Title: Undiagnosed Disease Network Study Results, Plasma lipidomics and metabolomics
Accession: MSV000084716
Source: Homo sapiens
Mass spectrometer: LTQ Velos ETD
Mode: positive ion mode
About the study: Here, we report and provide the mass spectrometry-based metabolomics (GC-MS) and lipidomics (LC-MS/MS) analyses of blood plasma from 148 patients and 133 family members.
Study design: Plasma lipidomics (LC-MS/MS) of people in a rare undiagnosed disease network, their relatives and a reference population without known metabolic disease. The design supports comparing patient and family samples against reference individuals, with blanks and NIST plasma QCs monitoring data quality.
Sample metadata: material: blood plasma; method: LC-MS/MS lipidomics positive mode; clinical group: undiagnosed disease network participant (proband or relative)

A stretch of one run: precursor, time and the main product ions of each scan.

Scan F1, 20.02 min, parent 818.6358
(184.0987, 25), (759.5402, 19), (760.5373, 100)

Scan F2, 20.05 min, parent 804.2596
(237.0577, 32), (311.1479, 4), (533.1837, 4), (754.4857, 15), (755.1754, 100)

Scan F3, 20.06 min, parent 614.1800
(147.0653, 10), (149.0444, 19), (151.0411, 10), (221.0838, 28), (222.0842, 16), (223.0804, 33), (266.9983, 10), (268.9953, 19), (281.0505, 11), (282.0515, 9), (283.0476, 24), (285.0088, 9), (287.0062, 20), (301.0582, 12), (355.0693, 22), (356.0694, 31), (357.0670, 100), (358.0673, 46), (359.0646, 58), (402.9819, 15), (403.9811, 11), (404.9794, 15)

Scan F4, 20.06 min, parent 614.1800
(223.1022, 5), (283.0442, 5), (355.0173, 20), (356.0042, 27), (357.0169, 100), (358.0006, 52), (358.9943, 63), (373.0058, 5), (581.0446, 8)

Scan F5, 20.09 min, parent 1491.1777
(731.4940, 57), (760.5101, 78), (774.5024, 10), (943.5063, 100)

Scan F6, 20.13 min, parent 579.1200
(167.9193, 5), (221.1188, 37), (223.0594, 35), (238.9617, 11), (240.2497, 17), (248.2466, 7), (265.3329, 6), (281.2887, 8), (282.1911, 11), (283.0951, 13), (300.2476, 5), (310.2809, 4), (355.1615, 43), (356.2580, 50), (357.1248, 100), (358.1904, 5), (415.1182, 20), (416.0769, 10), (417.1625, 62), (491.0853, 32), (492.1192, 5), (503.5908, 6)

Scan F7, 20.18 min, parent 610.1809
(147.0654, 7), (149.0447, 13), (221.0841, 33), (239.0949, 7), (266.9987, 14), (281.0509, 23), (285.0094, 15), (299.0613, 10), (355.0693, 100), (400.9840, 16), (415.0362, 10)

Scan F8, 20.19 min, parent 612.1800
(147.0655, 9), (149.0447, 17), (221.0840, 37), (222.0845, 9), (223.0804, 16), (239.0949, 8), (266.9988, 13), (268.9956, 10), (281.0508, 20), (282.0504, 8), (283.0482, 15), (285.0093, 13), (286.0099, 8), (287.0070, 11), (299.0612, 9), (301.0580, 7), (355.0693, 61), (356.0700, 35), (357.0671, 100), (400.9830, 6), (402.9812, 19), (417.0335, 12)

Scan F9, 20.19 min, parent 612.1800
(221.0247, 5), (283.0422, 5), (354.9852, 66), (356.0059, 36), (356.9931, 100), (373.0179, 5), (579.0216, 6), (594.9873, 4)

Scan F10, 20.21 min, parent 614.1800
(147.0656, 9), (149.0446, 18), (149.0623, 8), (151.0413, 10), (221.0839, 27), (222.0843, 14), (223.0807, 26), (268.9955, 15), (281.0507, 12), (283.0476, 28), (285.0096, 8), (285.0439, 9), (287.0062, 11), (355.0697, 23), (356.0708, 26), (357.0674, 100), (358.0674, 55), (359.0650, 63), (402.9823, 13), (403.9826, 8), (404.9795, 16), (419.0316, 11)

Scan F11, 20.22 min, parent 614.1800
(282.9700, 5), (355.0097, 18), (356.0096, 22), (356.9882, 100), (357.9883, 44), (358.9731, 66), (372.9583, 6), (375.1129, 5), (580.9547, 9)

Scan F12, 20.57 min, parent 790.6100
(184.0731, 100), (185.0766, 40), (186.0774, 38), (187.0810, 7)

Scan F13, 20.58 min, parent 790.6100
(183.9998, 100), (184.9804, 48), (185.9753, 40), (187.0670, 7)

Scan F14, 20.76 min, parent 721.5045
(184.0755, 100), (185.1491, 35), (238.7856, 5), (241.2611, 7), (280.2323, 23), (281.3304, 28), (393.4675, 8), (434.2504, 9), (441.8798, 12), (580.5143, 9), (597.4929, 9), (599.5276, 15), (631.3806, 5), (663.3604, 17), (664.2819, 6), (679.5201, 7)

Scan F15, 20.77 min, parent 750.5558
(146.9817, 24), (184.0732, 70), (185.0768, 16), (186.0772, 6), (387.2897, 12), (495.2669, 52), (551.3279, 100), (604.5349, 5), (607.3921, 69), (626.5203, 10), (663.4543, 18)

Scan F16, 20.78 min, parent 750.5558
(183.9984, 9), (364.2581, 6), (390.2571, 5), (607.2803, 9), (625.4502, 16), (626.4597, 16), (663.3173, 100)

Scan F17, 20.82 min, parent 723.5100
(184.0499, 5), (599.6171, 7), (607.4212, 5), (608.4238, 9), (663.3167, 66), (664.3881, 100), (665.2178, 4)

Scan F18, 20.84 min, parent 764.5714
(184.1111, 5), (361.2135, 7), (378.2155, 100), (387.2003, 45), (404.2380, 35), (623.5093, 7), (746.4968, 15)

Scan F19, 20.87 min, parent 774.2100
(183.9872, 100), (206.9781, 7), (237.0076, 74), (281.0990, 5), (311.0778, 8), (429.0659, 12), (503.0077, 20), (649.4573, 7), (731.4291, 8), (741.0224, 5)

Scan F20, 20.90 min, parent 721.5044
(184.0731, 100), (185.0768, 29), (186.0773, 17)

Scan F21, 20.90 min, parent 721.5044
(183.9783, 100), (184.9988, 32), (186.0536, 16), (478.2496, 5), (597.4330, 4)

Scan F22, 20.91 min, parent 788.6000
(184.0344, 100), (185.0151, 20), (186.0364, 4)

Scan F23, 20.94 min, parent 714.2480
(207.1049, 7), (237.0856, 100), (311.1157, 13), (355.0970, 7), (371.1005, 11), (385.1170, 5), (445.0829, 6), (459.1168, 5), (607.1201, 8)

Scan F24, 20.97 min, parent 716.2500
(207.0911, 7), (237.0283, 100), (238.0318, 34), (239.0059, 43), (311.0996, 9), (313.1072, 6), (357.1173, 5), (371.1068, 7), (373.0272, 9), (387.0829, 5), (447.0371, 5), (609.1083, 6)

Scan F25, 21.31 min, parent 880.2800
(163.0604, 5), (237.0793, 100), (238.0799, 26), (239.0757, 23), (311.0977, 6)

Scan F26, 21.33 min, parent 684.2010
(147.0655, 11), (149.0447, 21), (207.0322, 12), (221.0842, 42), (223.0636, 5), (225.0426, 19), (239.0948, 9), (266.9987, 11), (281.0509, 18), (285.0095, 12), (299.0612, 8), (341.0174, 100), (355.0695, 57), (359.0281, 48), (400.9841, 15), (429.0883, 36), (475.0031, 7)

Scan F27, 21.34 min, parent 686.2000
(147.0655, 22), (149.0447, 36), (207.0320, 17), (221.0842, 61), (222.0845, 17), (223.0793, 18), (225.0428, 29), (281.0508, 22), (285.0095, 16), (341.0174, 97), (342.0181, 56), (343.0152, 100), (355.0696, 54), (356.0704, 32), (357.0674, 61), (359.0282, 47), (360.0288, 28), (361.0257, 47), (402.9818, 17), (429.0883, 22), (430.0891, 19), (431.0862, 47)

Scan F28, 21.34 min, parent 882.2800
(163.0603, 5), (237.0791, 100), (238.0797, 43), (239.0757, 55), (240.0771, 9), (311.0971, 5)

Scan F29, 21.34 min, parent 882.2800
(237.0590, 12), (238.0976, 6), (239.0564, 10), (832.5724, 27), (833.1877, 100)

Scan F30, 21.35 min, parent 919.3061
(491.3581, 5), (492.5952, 8), (557.4898, 10), (576.6470, 6), (577.6631, 6), (613.7434, 7), (633.3553, 4), (635.5071, 6), (651.2490, 9), (759.5041, 5), (780.5346, 11), (787.7283, 9), (788.7542, 6), (815.6948, 5), (831.0929, 15), (834.6254, 100), (836.7711, 13), (858.6761, 6), (859.5992, 10), (860.5988, 37), (861.7372, 20), (902.1871, 14)

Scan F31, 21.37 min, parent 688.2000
(341.0358, 6), (342.0928, 5), (343.0339, 15), (344.0208, 9), (345.1135, 8), (355.1552, 6), (356.1342, 8), (357.0912, 18), (358.0979, 10), (359.0834, 9), (429.1060, 15), (430.1099, 25), (431.1026, 100), (432.1001, 52), (433.0722, 82)

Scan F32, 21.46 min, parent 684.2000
(147.0654, 12), (149.0446, 21), (207.0320, 12), (221.0841, 41), (223.0635, 6), (225.0425, 19), (239.0949, 9), (266.9986, 10), (281.0508, 17), (285.0093, 12), (299.0610, 8), (341.0173, 100), (355.0693, 59), (359.0280, 48), (400.9839, 14), (429.0881, 36), (475.0031, 7)

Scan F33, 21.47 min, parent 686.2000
(147.0654, 21), (149.0446, 41), (207.0322, 16), (221.0841, 64), (222.0850, 17), (223.0794, 22), (225.0429, 27), (239.0947, 14), (281.0504, 21), (341.0173, 92), (342.0183, 47), (343.0150, 100), (355.0692, 51), (356.0706, 27), (357.0674, 60), (359.0280, 41), (360.0289, 21), (361.0258, 56), (402.9813, 16), (429.0882, 24), (430.0878, 16), (431.0854, 50)

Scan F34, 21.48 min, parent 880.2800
(163.0600, 4), (237.0791, 100), (238.0793, 26), (239.0755, 21), (311.0979, 6)

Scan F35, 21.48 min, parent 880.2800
(237.0536, 13), (238.0583, 6), (830.3550, 18), (831.1874, 100)

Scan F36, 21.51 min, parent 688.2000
(147.0655, 20), (149.0448, 34), (221.0841, 36), (222.0841, 18), (223.0806, 38), (225.0429, 18), (283.0478, 17), (287.0073, 17), (341.0173, 31), (342.0172, 34), (343.0150, 100), (344.0151, 38), (345.0129, 43), (355.0692, 19), (357.0680, 51), (358.0680, 18), (359.0604, 23), (361.0261, 50), (362.0245, 18), (363.0228, 20), (431.0841, 20), (433.0856, 21)

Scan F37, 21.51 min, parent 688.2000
(341.0634, 5), (342.0533, 5), (343.0012, 16), (344.0745, 9), (345.0695, 11), (354.9963, 6), (356.0957, 7), (357.0096, 21), (358.0640, 12), (358.9887, 11), (429.0248, 15), (430.0358, 19), (431.0521, 100), (432.0468, 57), (433.0221, 88), (447.0262, 4)

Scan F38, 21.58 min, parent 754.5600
(361.2330, 15), (362.2542, 26), (363.2429, 16), (392.2704, 70), (393.2675, 100), (394.2551, 49), (735.5334, 5), (736.5122, 26)

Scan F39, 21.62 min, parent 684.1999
(147.0653, 12), (149.0446, 22), (207.0320, 12), (221.0840, 43), (223.0633, 6), (225.0424, 19), (239.0947, 9), (266.9984, 10), (281.0507, 19), (285.0092, 13), (299.0610, 9), (341.0172, 100), (355.0691, 57), (359.0279, 50), (400.9838, 17), (429.0882, 36), (475.0023, 7)

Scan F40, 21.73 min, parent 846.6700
(183.9823, 14), (787.6199, 12), (788.5721, 100)

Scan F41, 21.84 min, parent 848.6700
(183.9971, 100), (206.9754, 5), (237.0747, 68), (238.0515, 8), (267.1071, 4), (281.0444, 12), (311.1967, 11), (355.0473, 58), (356.0833, 6), (371.0990, 7), (429.0711, 8), (503.0790, 13), (577.0710, 6), (665.6234, 4), (789.5320, 37), (790.7018, 41), (810.6463, 8), (815.1820, 5), (816.1756, 4)

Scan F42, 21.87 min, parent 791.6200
(184.0732, 100), (185.0768, 30), (186.0775, 19)

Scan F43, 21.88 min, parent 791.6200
(184.0420, 100), (185.0379, 30), (186.0538, 13)

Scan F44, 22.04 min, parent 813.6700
(184.0053, 100), (185.0280, 22), (185.9962, 7), (795.5866, 14)

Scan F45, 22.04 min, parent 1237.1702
(1026.9175, 13), (1099.4335, 6), (1100.2897, 5), (1100.9667, 52), (1113.7103, 10), (1114.9333, 53), (1130.1434, 17), (1130.9355, 65), (1188.8438, 100), (1189.6023, 4), (1202.4409, 11), (1203.0947, 37), (1204.8948, 23), (1220.8959, 26)

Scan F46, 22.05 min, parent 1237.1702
(831.5490, 7), (1011.8789, 5), (1025.8989, 6), (1099.8314, 41), (1113.1187, 6), (1114.0133, 48), (1128.8743, 7), (1129.8850, 64), (1187.8479, 100), (1201.4165, 19), (1202.0779, 27), (1203.9310, 29), (1219.9185, 27)

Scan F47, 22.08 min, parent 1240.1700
(807.4335, 5), (1029.0208, 6), (1100.9452, 7), (1101.9794, 11), (1102.9436, 32), (1114.9963, 4), (1116.3883, 4), (1117.0671, 38), (1130.9684, 13), (1132.1680, 11), (1133.1097, 45), (1189.9624, 8), (1190.9705, 100), (1205.0084, 48), (1206.9515, 13), (1223.0017, 29)

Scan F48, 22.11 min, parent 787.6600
(184.0106, 100), (185.0011, 23), (185.9912, 5), (768.6070, 4), (769.5794, 11)

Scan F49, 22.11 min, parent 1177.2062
(639.1584, 5), (669.9319, 5), (685.0145, 5), (792.0494, 7), (878.9767, 5), (950.9879, 7), (951.8148, 11), (952.9529, 23), (967.0038, 27), (1040.8485, 94), (1041.7106, 4), (1054.4635, 19), (1055.1099, 32), (1071.2037, 7), (1127.7435, 11), (1129.0378, 100), (1142.3630, 8), (1143.1775, 13), (1145.0292, 42), (1159.8872, 11), (1161.0153, 33)

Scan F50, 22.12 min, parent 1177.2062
(816.9794, 5), (876.8517, 6), (877.9053, 6), (951.8138, 5), (965.9474, 11), (1038.9557, 6), (1039.9302, 42), (1053.8831, 63), (1127.0184, 13), (1127.9302, 100), (1142.1097, 8), (1143.9648, 32), (1158.9734, 5), (1160.0784, 27)

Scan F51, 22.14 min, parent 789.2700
(184.0449, 83), (185.0072, 9), (207.0770, 9), (237.0810, 100), (238.1277, 42), (311.2042, 12), (312.2203, 7), (355.1519, 6), (356.2063, 5), (371.1161, 7), (372.1203, 7), (385.1763, 5), (534.1576, 4)

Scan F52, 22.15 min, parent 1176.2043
(863.0172, 5), (904.9209, 4), (950.9855, 21), (964.9896, 19), (1038.9540, 62), (1052.1654, 6), (1053.0571, 26), (1087.8850, 9), (1126.9379, 100), (1141.1421, 37), (1141.9730, 6), (1143.0920, 37), (1158.5704, 16), (1159.1979, 12)

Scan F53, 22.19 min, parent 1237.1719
(1012.9465, 6), (1027.0309, 12), (1100.8854, 44), (1114.0682, 5), (1115.0327, 27), (1129.8026, 5), (1130.9878, 16), (1188.9307, 100), (1203.0909, 30), (1205.0499, 13), (1220.9840, 43)

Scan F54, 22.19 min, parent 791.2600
(184.0732, 31), (185.0768, 8), (186.0775, 4), (237.0792, 100), (238.0798, 56), (239.0757, 41), (240.0764, 10), (311.0977, 4)

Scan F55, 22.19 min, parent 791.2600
(183.9904, 19), (185.0993, 4), (206.9406, 10), (208.0585, 5), (209.1018, 4), (236.9746, 100), (237.9951, 68), (239.0300, 43), (240.0119, 18), (311.0592, 9), (312.1168, 9), (313.0385, 5), (357.0168, 7), (371.0901, 6), (372.0247, 6), (373.0531, 7), (374.0728, 6), (386.0746, 4), (462.0081, 4), (506.1478, 5), (610.1175, 4), (732.4578, 4)

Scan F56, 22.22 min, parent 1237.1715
(1025.4056, 6), (1026.0624, 6), (1098.9109, 13), (1099.9948, 55), (1113.0945, 4), (1113.9960, 39), (1115.9194, 5), (1129.9467, 11), (1187.9183, 100), (1188.8003, 6), (1201.0472, 4), (1201.9221, 31), (1202.9803, 4), (1204.0183, 25), (1219.8827, 54)

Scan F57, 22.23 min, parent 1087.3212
(355.0632, 15), (429.1029, 4), (505.0377, 5), (966.9966, 16), (1038.5042, 4), (1039.2499, 10), (1053.1083, 5), (1054.8916, 100), (1070.9100, 74)

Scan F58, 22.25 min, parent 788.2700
(184.0217, 100), (185.0042, 8), (206.9922, 7), (237.0683, 81), (311.1560, 11), (355.1255, 6), (371.0068, 8), (445.0089, 5), (459.1010, 5), (745.5266, 4), (769.6248, 5)

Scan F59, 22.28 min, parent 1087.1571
(965.9921, 14), (1053.9213, 100), (1069.8888, 60)

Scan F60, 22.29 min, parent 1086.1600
(964.9171, 25), (1052.8854, 100), (1068.9255, 72)

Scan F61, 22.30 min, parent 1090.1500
(604.7214, 7), (968.9385, 23), (1056.9891, 100), (1072.0773, 9), (1073.0100, 69)

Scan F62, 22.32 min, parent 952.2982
(237.0849, 19), (681.1257, 8), (902.2375, 12), (903.1906, 100)

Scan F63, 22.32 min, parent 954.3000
(163.0603, 5), (237.0790, 100), (238.0795, 24), (239.0755, 18), (311.0975, 6)
